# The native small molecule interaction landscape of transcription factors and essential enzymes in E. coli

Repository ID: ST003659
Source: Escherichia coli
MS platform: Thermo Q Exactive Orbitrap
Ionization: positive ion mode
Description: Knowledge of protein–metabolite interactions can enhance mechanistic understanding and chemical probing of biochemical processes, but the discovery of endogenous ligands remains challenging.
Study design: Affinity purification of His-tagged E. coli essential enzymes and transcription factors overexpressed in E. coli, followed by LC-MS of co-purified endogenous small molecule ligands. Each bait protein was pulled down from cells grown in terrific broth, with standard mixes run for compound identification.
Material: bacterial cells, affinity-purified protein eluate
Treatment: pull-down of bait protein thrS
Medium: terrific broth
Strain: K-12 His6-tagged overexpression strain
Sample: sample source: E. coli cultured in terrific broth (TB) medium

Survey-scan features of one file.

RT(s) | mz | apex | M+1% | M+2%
9 | 144.927 | 2.5e5 | - | -
33 | 265.363 | 1.4e5 | - | -
36 | 265.134 | 1.4e5 | - | -
41 | 203.243 | 1.1e5 | - | -
53 | 301.224 | 3.2e6 | - | -
54 | 243.228 | 4.1e6 | - | -
54 | 242.218 | 2.8e6 | 16 | -
54 | 239.128 | 1.4e6 | - | -
54 | 222.086 | 1.4e6 | - | -
54 | 850.071 | 4.0e5 | - | -
54 | 118.088 | 3.4e5 | - | -
57 | 297.183 | 4.6e7 | 15 | 67
57 | 277.201 | 9.8e6 | 11 | 35
57 | 301.177 | 4.9e6 | - | -
57 | 241.322 | 3.5e5 | - | -
57 | 1336.345 | 3.0e5 | - | -
58 | 239.224 | 1.4e9 | 13 | 34
58 | 219.242 | 1.8e7 | 14 | -
58 | 240.221 | 9.5e6 | - | -
58 | 279.263 | 9.5e6 | 14 | -
58 | 255.219 | 5.8e6 | 19 | 26
58 | 160.086 | 5.7e6 | - | -
58 | 162.083 | 1.7e6 | - | -
58 | 319.135 | 1.3e6 | - | -
58 | 257.098 | 9.8e5 | - | -
58 | 263.109 | 5.7e5 | - | -
58 | 393.172 | 4.5e5 | - | -
59 | 118.122 | 3.3e8 | 7 | -
59 | 350.834 | 4.3e6 | - | -
59 | 186.911 | 3.4e6 | - | -
59 | 284.862 | 2.7e6 | - | -
59 | 352.831 | 2.3e6 | - | -
59 | 164.929 | 2.2e6 | - | -
59 | 200.125 | 1.7e6 | - | -
59 | 245.099 | 1.7e6 | - | -
59 | 270.893 | 1.7e6 | - | -
59 | 392.823 | 1.6e6 | - | -
59 | 304.026 | 1.4e6 | - | -
59 | 119.120 | 1.2e6 | - | -
59 | 344.019 | 1.1e6 | - | -
59 | 203.088 | 9.9e5 | - | -
59 | 458.795 | 9.9e5 | - | -
59 | 120.940 | 9.4e5 | - | -
59 | 267.081 | 5.4e5 | - | -
59 | 141.102 | 3.7e5 | - | -
59 | 205.103 | 3.6e5 | - | -
59 | 159.062 | 3.2e5 | - | -
59 | 233.099 | 2.6e5 | - | -
60 | 140.104 | 1.6e7 | 7 | -
60 | 292.875 | 1.4e7 | - | -
60 | 332.868 | 9.7e6 | - | -
60 | 226.904 | 7.1e6 | - | -
60 | 398.839 | 6.2e6 | - | -
60 | 294.872 | 4.5e6 | - | -
60 | 438.832 | 3.5e6 | - | -
60 | 504.803 | 3.0e6 | - | -
60 | 334.865 | 2.9e6 | - | -
60 | 376.857 | 2.7e6 | - | -
60 | 400.836 | 2.4e6 | - | -
60 | 246.068 | 2.1e6 | - | -
60 | 228.901 | 2.0e6 | - | -
60 | 544.796 | 1.8e6 | - | -
60 | 460.839 | 1.4e6 | - | -
60 | 150.127 | 1.4e6 | - | -
60 | 482.822 | 1.3e6 | - | -
60 | 544.821 | 1.2e6 | - | -
60 | 354.876 | 1.2e6 | - | -
60 | 566.804 | 1.1e6 | - | -
60 | 522.840 | 1.1e6 | - | -
60 | 266.896 | 1.1e6 | - | -
60 | 440.829 | 1.0e6 | - | -
60 | 247.114 | 1.0e6 | - | -
60 | 606.822 | 1.0e6 | - | -
60 | 628.803 | 8.9e5 | - | -
60 | 409.990 | 8.7e5 | - | -
60 | 650.785 | 8.1e5 | - | -
60 | 500.858 | 7.4e5 | - | -
60 | 506.801 | 7.4e5 | - | -
60 | 449.983 | 6.4e5 | - | -
60 | 188.909 | 6.4e5 | - | -
60 | 712.784 | 6.0e5 | - | -
60 | 189.073 | 5.9e5 | - | -
60 | 291.140 | 5.9e5 | - | -
60 | 416.876 | 5.7e5 | - | -
60 | 672.767 | 5.4e5 | - | -
60 | 462.836 | 5.2e5 | - | -
60 | 774.786 | 4.9e5 | - | -
60 | 668.821 | 4.8e5 | - | -
60 | 195.060 | 4.8e5 | - | -
60 | 546.818 | 4.8e5 | - | -
60 | 272.891 | 4.7e5 | - | -
60 | 546.793 | 4.7e5 | - | -
60 | 372.860 | 4.5e5 | - | -
60 | 440.854 | 4.4e5 | - | -
60 | 906.677 | 4.3e5 | - | -
60 | 734.767 | 3.9e5 | - | -
60 | 484.819 | 3.1e5 | - | -
60 | 420.019 | 3.1e5 | - | -
60 | 354.047 | 3.0e5 | - | -
60 | 181.100 | 3.0e5 | - | -
61 | 332.915 | 3.0e6 | - | -
61 | 372.907 | 1.9e6 | - | -
61 | 217.104 | 1.8e6 | - | -
61 | 266.943 | 1.8e6 | - | -
61 | 173.078 | 1.7e6 | - | -
61 | 610.767 | 1.3e6 | - | -
61 | 171.062 | 1.1e6 | - | -
61 | 416.897 | 1.1e6 | - | -
61 | 690.802 | 9.3e5 | - | -
61 | 310.933 | 8.8e5 | - | -
61 | 457.996 | 7.5e5 | - | -
61 | 414.032 | 7.0e5 | - | -
61 | 394.915 | 6.1e5 | - | -
61 | 445.872 | 6.0e5 | - | -
61 | 588.785 | 5.9e5 | - | -
61 | 858.769 | 5.7e5 | - | -
61 | 500.879 | 5.6e5 | - | -
61 | 1110.713 | 5.5e5 | - | -
61 | 584.839 | 5.4e5 | - | -
61 | 311.067 | 5.3e5 | - | -
61 | 650.760 | 5.2e5 | - | -
61 | 540.897 | 4.9e5 | - | -
61 | 694.749 | 4.9e5 | - | -
61 | 299.916 | 4.8e5 | - | -
61 | 118.157 | 4.6e5 | - | -
61 | 778.732 | 4.5e5 | - | -
61 | 749.960 | 4.1e5 | - | -
61 | 840.732 | 4.1e5 | - | -
61 | 129.052 | 3.9e5 | - | -
61 | 612.765 | 3.9e5 | - | -
61 | 478.897 | 3.9e5 | - | -
61 | 193.044 | 3.8e5 | - | -
61 | 630.801 | 3.6e5 | - | -
61 | 880.750 | 3.6e5 | - | -
61 | 643.997 | 3.6e5 | - | -
61 | 796.767 | 3.3e5 | - | -
61 | 128.992 | 3.2e5 | - | -
61 | 646.861 | 3.0e5 | - | -
61 | 1194.697 | 3.0e5 | - | -
61 | 551.836 | 2.6e5 | - | -
61 | 884.696 | 2.3e5 | - | -
63 | 208.938 | 9.3e6 | 2 | -
63 | 286.060 | 4.1e6 | 9 | -
63 | 408.868 | 3.0e6 | 7 | -
63 | 236.933 | 1.8e6 | - | -
63 | 438.879 | 1.4e6 | - | -
63 | 339.908 | 9.9e5 | - | -
63 | 316.920 | 9.8e5 | - | -
63 | 386.886 | 8.7e5 | - | -
63 | 422.883 | 8.7e5 | - | -
63 | 356.912 | 7.5e5 | - | -
63 | 259.114 | 6.8e5 | - | -
63 | 498.014 | 6.2e5 | - | -
63 | 250.948 | 6.1e5 | - | -
63 | 303.140 | 5.9e5 | - | -
63 | 305.156 | 5.5e5 | - | -
63 | 544.843 | 5.4e5 | - | -
63 | 215.088 | 5.1e5 | - | -
63 | 616.851 | 4.6e5 | - | -
63 | 448.886 | 4.3e5 | - | -
63 | 400.902 | 4.2e5 | - | -
63 | 233.944 | 3.9e5 | - | -
63 | 554.850 | 3.8e5 | - | -
63 | 584.861 | 3.8e5 | - | -
63 | 314.055 | 3.6e5 | - | -
63 | 522.860 | 3.5e5 | - | -
63 | 196.940 | 3.3e5 | - | -
63 | 297.921 | 3.2e5 | - | -
63 | 562.879 | 3.0e5 | - | -
63 | 347.167 | 2.9e5 | - | -
63 | 382.889 | 2.7e5 | - | -
63 | 606.844 | 2.7e5 | - | -
63 | 307.114 | 2.7e5 | - | -
63 | 722.814 | 2.4e5 | - | -
63 | 333.151 | 2.2e5 | - | -
63 | 291.119 | 2.2e5 | - | -
63 | 525.983 | 2.2e5 | - | -
63 | 484.884 | 2.2e5 | - | -
63 | 370.891 | 2.0e5 | - | -
63 | 730.844 | 2.0e5 | - | -
63 | 238.245 | 1.9e5 | - | -
64 | 392.024 | 1.9e6 | - | -
64 | 352.032 | 1.6e6 | - | -
64 | 436.014 | 1.5e6 | - | -
64 | 603.952 | 1.0e6 | - | -
64 | 261.130 | 9.2e5 | - | -
64 | 301.125 | 8.2e5 | - | -
64 | 476.007 | 7.4e5 | - | -
64 | 478.871 | 6.5e5 | - | -
64 | 193.952 | 5.0e5 | - | -
64 | 511.844 | 4.7e5 | - | -
64 | 625.960 | 4.7e5 | - | -
64 | 462.876 | 4.7e5 | - | -
64 | 118.088 | 4.3e5 | - | -
64 | 170.950 | 3.9e5 | - | -
64 | 227.088 | 3.7e5 | - | -
64 | 157.083 | 3.5e5 | - | -
64 | 128.914 | 3.1e5 | - | -
64 | 598.815 | 3.1e5 | - | -
64 | 771.942 | 3.0e5 | - | -
64 | 1001.906 | 2.9e5 | - | -
64 | 235.143 | 2.9e5 | - | -
64 | 793.924 | 2.8e5 | - | -
64 | 181.131 | 2.7e5 | - | -
64 | 122.057 | 2.4e5 | - | -
64 | 181.023 | 2.4e5 | - | -
64 | 280.922 | 1.9e5 | - | -
64 | 298.921 | 1.7e5 | - | -
64 | 120.123 | 1.7e5 | - | -
64 | 316.906 | 1.6e5 | - | -
65 | 302.904 | 4.4e6 | 3 | -
65 | 514.832 | 1.5e6 | - | -
65 | 497.988 | 1.4e6 | - | -
65 | 563.960 | 1.3e6 | 12 | -
65 | 554.825 | 1.1e6 | - | -
65 | 526.830 | 9.7e5 | - | -
65 | 541.978 | 8.7e5 | - | -
65 | 1056.701 | 8.1e5 | - | -
65 | 405.879 | 6.7e5 | - | -
65 | 669.924 | 5.0e5 | - | -
65 | 1184.647 | 4.0e5 | - | -
65 | 1308.646 | 4.0e5 | - | -
65 | 650.808 | 3.3e5 | - | -
65 | 844.723 | 3.2e5 | - | -
65 | 1060.645 | 3.2e5 | - | -
65 | 682.796 | 3.1e5 | - | -
65 | 528.848 | 2.9e5 | - | -
65 | 1085.888 | 2.8e5 | - | -
65 | 1312.590 | 2.7e5 | - | -
65 | 568.841 | 2.2e5 | - | -
65 | 917.924 | 2.1e5 | - | -
65 | 731.924 | 2.1e5 | - | -
65 | 868.796 | 1.9e5 | - | -
65 | 704.778 | 1.9e5 | - | -
65 | 921.869 | 1.6e5 | - | -
65 | 316.897 | 1.5e5 | - | -
66 | 235.237 | 3.2e8 | 13 | 1
66 | 128.953 | 2.3e8 | 1 | 1
66 | 274.909 | 1.1e8 | 2 | 1
66 | 340.881 | 5.6e7 | 4 | 2
66 | 380.873 | 3.8e7 | 4 | 2
66 | 446.845 | 2.8e7 | 5 | 2
66 | 486.837 | 1.7e7 | 6 | 2
66 | 424.863 | 1.5e7 | 5 | 2
66 | 552.809 | 1.5e7 | 7 | -
66 | 314.902 | 8.6e6 | - | -
66 | 508.845 | 7.3e6 | 7 | 4
66 | 592.827 | 6.8e6 | 9 | 3
66 | 530.827 | 6.6e6 | 7 | -
66 | 658.772 | 6.6e6 | 7 | 3
66 | 636.791 | 6.6e6 | 8 | 3
66 | 592.801 | 6.3e6 | 6 | -
66 | 676.809 | 5.4e6 | 10 | 6
66 | 614.809 | 5.4e6 | 10 | 5
66 | 698.791 | 5.4e6 | 10 | 5
66 | 420.866 | 5.0e6 | - | -
66 | 720.773 | 3.8e6 | 8 | 6
66 | 782.773 | 3.8e6 | 10 | 5
66 | 354.894 | 3.4e6 | - | -
66 | 804.757 | 3.2e6 | 12 | -
66 | 358.891 | 3.1e6 | - | -
66 | 764.736 | 3.1e6 | 11 | -
66 | 906.774 | 2.8e6 | 16 | 7
66 | 954.683 | 2.8e6 | 11 | -
66 | 236.235 | 2.7e6 | - | -
66 | 342.897 | 2.6e6 | - | -
66 | 826.737 | 2.5e6 | 13 | -
66 | 698.764 | 2.3e6 | 7 | -
66 | 928.755 | 2.2e6 | 12 | 9
66 | 932.701 | 1.9e6 | 13 | -
66 | 990.755 | 1.9e6 | 17 | -
66 | 1158.720 | 1.9e6 | 21 | -
66 | 448.861 | 1.8e6 | - | -
66 | 1074.738 | 1.8e6 | 19 | -
66 | 742.755 | 1.6e6 | 11 | -
66 | 1180.702 | 1.4e6 | 21 | -
66 | 950.737 | 1.4e6 | - | -
66 | 1326.684 | 1.3e6 | 24 | -
66 | 976.663 | 1.3e6 | - | -
66 | 1264.685 | 1.2e6 | 18 | -
66 | 870.698 | 1.2e6 | - | -
66 | 1096.720 | 1.2e6 | 22 | -
66 | 844.773 | 1.1e6 | - | -
66 | 1012.738 | 1.1e6 | 34 | -
66 | 1100.666 | 1.0e6 | - | -
66 | 1034.719 | 1.0e6 | - | -
66 | 910.721 | 1.0e6 | - | -
66 | 1016.655 | 9.5e5 | - | -
66 | 866.725 | 9.3e5 | - | -
66 | 398.884 | 9.2e5 | - | -
66 | 1082.627 | 8.7e5 | - | -
66 | 848.718 | 8.6e5 | - | -
66 | 1348.666 | 8.4e5 | - | -
66 | 620.796 | 8.3e5 | - | -
66 | 1078.682 | 8.1e5 | - | -
66 | 1122.620 | 8.0e5 | - | -
66 | 1286.666 | 7.8e5 | - | -
66 | 1188.592 | 7.7e5 | - | -
66 | 1410.666 | 7.4e5 | - | -
66 | 1246.647 | 6.7e5 | - | -
66 | 1144.629 | 6.7e5 | - | -
66 | 1224.666 | 6.4e5 | - | -
66 | 1294.558 | 5.7e5 | - | -
66 | 470.869 | 5.5e5 | - | -
66 | 994.701 | 5.3e5 | - | -
66 | 1370.647 | 5.2e5 | - | -
66 | 1038.663 | 5.1e5 | - | -
66 | 1400.520 | 5.0e5 | - | -
66 | 1162.664 | 4.9e5 | - | -
66 | 1228.589 | 4.8e5 | - | -
66 | 1330.629 | 4.8e5 | - | -
66 | 576.832 | 4.8e5 | - | -
66 | 638.832 | 4.4e5 | - | -
66 | 1494.648 | 4.3e5 | - | -
66 | 1206.628 | 4.3e5 | - | -
66 | 866.760 | 4.2e5 | - | -
66 | 532.869 | 4.1e5 | - | -
66 | 822.739 | 4.0e5 | - | -
66 | 784.814 | 3.7e5 | - | -
66 | 1250.593 | 3.3e5 | - | -
66 | 1414.609 | 3.2e5 | - | -
66 | 138.089 | 2.7e5 | - | -
66 | 744.797 | 2.4e5 | - | -
66 | 815.907 | 2.4e5 | - | -
66 | 510.887 | 2.1e5 | - | -
66 | 859.869 | 1.7e5 | - | -
66 | 137.000 | 1.6e5 | - | -
66 | 242.283 | 1.4e5 | - | -
66 | 184.057 | 1.4e5 | - | -
67 | 234.917 | 9.7e7 | 3 | 1
67 | 168.945 | 4.0e7 | 1 | -
67 | 318.899 | 1.9e7 | 4 | 2
67 | 402.881 | 1.7e7 | 5 | 2
67 | 486.863 | 9.5e6 | 6 | 3
67 | 296.917 | 8.3e6 | - | -
67 | 570.846 | 8.1e6 | 8 | 5
67 | 464.882 | 7.2e6 | 6 | 4
67 | 548.864 | 6.5e6 | 8 | -
67 | 654.828 | 6.4e6 | 9 | 5
67 | 526.882 | 6.3e6 | 8 | 4
67 | 632.846 | 6.2e6 | 9 | 5
67 | 380.899 | 5.8e6 | 6 | -
67 | 252.927 | 5.5e6 | 4 | -
67 | 716.828 | 5.3e6 | 11 | 6
67 | 800.810 | 3.9e6 | 12 | 7
67 | 884.792 | 3.2e6 | 18 | -
67 | 1136.738 | 3.1e6 | 17 | -
67 | 738.810 | 2.9e6 | 10 | 5
67 | 610.864 | 2.7e6 | 8 | -
67 | 968.774 | 2.6e6 | 15 | 8
67 | 694.846 | 2.6e6 | 11 | -
67 | 1052.756 | 2.6e6 | 16 | 10
67 | 822.791 | 2.4e6 | 16 | -
67 | 1220.721 | 2.1e6 | 20 | -
67 | 778.828 | 1.7e6 | 14 | -
67 | 1242.703 | 1.7e6 | 21 | -
67 | 760.792 | 1.7e6 | 14 | -
67 | 1030.774 | 1.4e6 | - | -
67 | 1304.703 | 1.3e6 | - | -
67 | 442.899 | 1.0e6 | - | -
67 | 1114.756 | 8.0e5 | - | -
67 | 862.810 | 7.8e5 | - | -
67 | 1118.701 | 7.3e5 | - | -
67 | 946.792 | 6.8e5 | - | -
67 | 1140.684 | 6.6e5 | - | -
67 | 1202.683 | 6.3e5 | - | -
67 | 1388.684 | 6.2e5 | - | -
67 | 492.850 | 6.1e5 | - | -
67 | 1432.646 | 5.5e5 | - | -
67 | 972.719 | 4.5e5 | - | -
67 | 1392.628 | 3.5e5 | - | -
67 | 888.708 | 3.5e5 | - | -
67 | 1454.629 | 3.4e5 | - | -
67 | 118.157 | 3.1e5 | - | -
67 | 1334.555 | 2.9e5 | - | -
67 | 700.832 | 2.9e5 | - | -
67 | 151.131 | 2.5e5 | - | -
67 | 202.933 | 2.4e5 | - | -
67 | 229.140 | 2.2e5 | - | -
67 | 413.264 | 2.1e5 | - | -
67 | 356.855 | 1.5e5 | - | -
68 | 124.109 | 4.9e6 | 7 | -
68 | 186.109 | 3.6e6 | 9 | -
68 | 212.935 | 2.1e6 | - | -
68 | 136.112 | 1.7e6 | 12 | -
68 | 358.917 | 1.2e6 | - | -
68 | 889.744 | 3.7e5 | - | -
68 | 665.979 | 3.6e5 | - | -
68 | 164.143 | 2.5e5 | - | -
68 | 647.942 | 2.1e5 | - | -
68 | 855.924 | 2.1e5 | - | -
68 | 235.139 | 2.1e5 | - | -
68 | 753.905 | 2.0e5 | - | -
68 | 1166.609 | 1.6e5 | - | -
69 | 116.143 | 1.4e6 | 12 | -
69 | 519.997 | 4.8e5 | - | -
69 | 687.960 | 3.7e5 | - | -
69 | 603.978 | 3.4e5 | - | -
69 | 726.760 | 1.7e5 | - | -
69 | 359.895 | 1.3e5 | - | -
